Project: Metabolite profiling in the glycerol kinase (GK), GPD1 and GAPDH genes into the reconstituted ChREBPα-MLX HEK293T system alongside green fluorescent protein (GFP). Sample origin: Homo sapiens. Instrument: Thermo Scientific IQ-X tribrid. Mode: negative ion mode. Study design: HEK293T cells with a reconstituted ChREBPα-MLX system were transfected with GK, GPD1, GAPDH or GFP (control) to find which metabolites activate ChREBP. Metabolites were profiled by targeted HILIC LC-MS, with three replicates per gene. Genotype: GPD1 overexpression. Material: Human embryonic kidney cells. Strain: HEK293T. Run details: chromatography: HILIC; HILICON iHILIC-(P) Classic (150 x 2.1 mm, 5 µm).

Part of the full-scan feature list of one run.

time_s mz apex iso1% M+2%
98 136.892 4.9e4 - -
98 147.963 4.9e4 - -
98 118.952 4.8e4 - -
98 205.160 4.5e4 - -
98 111.009 4.5e4 - -
98 165.019 4.2e4 - -
98 331.176 3.4e4 - -
98 281.249 3.1e4 - -
98 116.035 3.1e4 - -
98 148.508 2.5e4 - -
98 237.077 2.4e4 - -
98 203.929 2.1e4 - -
98 431.229 1.7e4 - -
98 154.051 1.5e4 - -
99 571.289 2.0e5 32 -
99 289.129 1.7e5 16 24
99 183.066 1.7e5 - -
99 153.092 1.6e5 - -
99 257.139 1.4e5 16 -
99 137.024 1.3e5 - -
99 163.076 1.0e5 - -
99 182.931 8.8e4 - -
99 144.975 8.7e4 - -
99 233.103 8.5e4 - -
99 215.056 7.4e4 - -
99 285.207 7.3e4 - -
99 219.124 7.2e4 - -
99 187.955 6.6e4 - -
99 241.072 6.1e4 - -
99 142.100 5.9e4 - -
99 323.029 5.9e4 - -
99 374.245 5.8e4 - -
99 190.062 4.2e4 - -
99 253.927 3.9e4 - -
99 496.268 3.9e4 - -
99 181.087 3.9e4 - -
99 139.007 3.3e4 - -
99 195.066 2.8e4 - -
99 239.059 2.6e4 - -
99 343.140 2.4e4 - -
101 204.034 1.5e5 - -
101 259.022 1.1e5 - -
101 160.044 1.1e5 - -
101 197.082 1.0e5 - -
101 289.166 2.9e4 - -
101 329.124 1.9e4 - -
101 293.176 1.5e4 - -
102 261.134 9.4e4 - -
102 663.291 8.6e4 33 -
102 247.119 3.4e4 - -
102 271.191 3.4e4 - -
102 170.082 2.8e4 - -
102 330.203 2.4e4 - -
104 187.061 2.1e5 10 -
104 183.103 2.0e5 - -
104 255.124 1.8e5 - -
104 273.134 1.8e5 15 -
104 159.103 1.8e5 - -
104 255.087 1.7e5 11 -
104 790.523 1.3e5 50 -
104 243.087 1.2e5 - -
104 225.113 1.2e5 - -
104 125.097 1.2e5 - -
104 778.560 1.0e5 48 -
104 103.004 9.7e4 - -
104 286.177 9.6e4 - -
104 190.054 9.3e4 - -
104 844.570 8.9e4 54 -
104 275.114 8.8e4 - -
104 287.114 8.6e4 - -
104 804.575 7.6e4 48 -
104 141.056 7.5e4 - -
104 671.466 7.4e4 - -
104 149.061 7.3e4 - -
104 301.129 7.2e4 - -
104 225.077 6.7e4 - -
104 842.555 6.7e4 - -
104 243.160 6.1e4 - -
104 261.098 6.0e4 - -
104 776.544 6.0e4 - -
104 315.181 6.0e4 - -
104 303.145 5.9e4 - -
104 806.554 5.9e4 - -
104 116.934 5.9e4 - -
104 108.020 5.9e4 - -
104 167.035 5.8e4 - -
104 259.082 5.8e4 - -
104 699.496 5.6e4 - -
104 801.576 5.6e4 - -
104 806.591 5.4e4 - -
104 203.129 5.2e4 - -
104 287.150 5.2e4 - -
104 235.119 5.1e4 - -
104 730.538 4.9e4 - -
104 175.061 4.7e4 - -
104 164.035 4.6e4 - -
104 295.119 4.3e4 - -
104 211.061 4.2e4 - -
104 151.076 4.1e4 - -
104 700.499 4.1e4 - -
104 673.479 4.1e4 - -
104 267.052 4.0e4 - -
104 357.192 3.6e4 - -
104 301.202 3.5e4 - -
104 132.929 3.3e4 - -
104 868.570 3.2e4 - -
104 341.197 3.0e4 - -
104 209.082 2.9e4 - -
104 309.171 2.9e4 - -
104 299.186 2.8e4 - -
104 295.155 2.6e4 - -
104 371.207 2.2e4 - -
104 109.066 2.1e4 - -
104 135.081 2.0e4 - -
104 110.025 2.0e4 - -
104 333.155 1.9e4 - -
104 309.134 1.9e4 - -
104 373.187 1.8e4 - -
104 265.108 1.7e4 - -
104 323.150 1.6e4 - -
105 241.108 2.4e5 14 -
105 91.030 2.0e5 - -
105 205.108 1.7e5 - -
105 766.522 1.6e5 40 -
105 764.508 1.6e5 44 -
105 159.030 1.3e5 - -
105 190.018 1.3e5 - -
105 167.071 1.3e5 - -
105 112.040 1.2e5 - -
105 217.072 1.2e5 - -
105 206.082 1.2e5 - -
105 738.492 8.8e4 40 -
105 141.092 8.0e4 - -
105 253.108 8.0e4 - -
105 189.077 8.0e4 - -
105 130.087 7.5e4 - -
105 128.072 6.7e4 - -
105 317.126 6.5e4 - -
105 267.124 6.3e4 - -
105 123.081 5.9e4 - -
105 224.090 5.8e4 - -
105 83.014 5.7e4 - -
105 773.545 5.6e4 - -
105 165.041 5.0e4 - -
105 191.092 4.6e4 - -
105 317.161 4.5e4 - -
105 645.449 4.4e4 - -
105 189.034 4.3e4 - -
105 147.045 4.1e4 - -
105 137.061 3.8e4 - -
105 635.260 3.0e4 - -
105 164.072 2.5e4 - -
105 212.075 2.5e4 - -
105 251.129 2.2e4 - -
105 179.108 1.9e4 - -
105 209.118 1.8e4 - -
106 231.124 1.9e5 - -
106 113.061 1.4e5 - -
106 291.145 1.1e5 - -
106 87.045 1.1e5 - -
106 123.902 7.8e4 - -
106 71.050 5.4e4 - -
106 83.050 5.3e4 - -
106 153.056 4.9e4 - -
106 314.172 3.9e4 - -
106 125.900 3.8e4 - -
106 95.050 2.8e4 - -
106 287.186 2.5e4 - -
106 192.077 2.1e4 - -
108 271.119 2.4e5 15 -
108 169.087 2.3e5 8 -
108 231.087 2.1e5 11 -
108 211.028 2.0e5 - -
108 172.098 1.6e5 - -
108 99.045 1.5e5 - -
108 185.045 1.1e5 - -
108 249.124 5.1e4 - -
108 195.103 4.3e4 - -
108 139.051 3.9e4 - -
108 257.120 2.9e4 - -
108 99.081 2.9e4 - -
108 237.113 2.1e4 - -
108 121.066 2.1e4 - -
108 184.098 1.9e4 - -
108 253.144 1.9e4 - -
108 118.041 1.6e4 - -
108 305.124 1.5e4 - -
108 93.009 1.5e4 - -
109 171.066 1.9e5 9 -
109 176.021 1.5e5 - -
109 243.124 1.4e5 12 -
109 161.082 8.4e4 - -
109 464.314 5.7e4 - -
109 329.160 5.3e4 - -
109 391.005 4.4e4 - -
109 129.019 3.8e4 - -
109 183.077 3.1e4 - -
109 317.197 2.1e4 - -
111 178.027 1.8e5 20 -
111 259.155 1.3e5 15 -
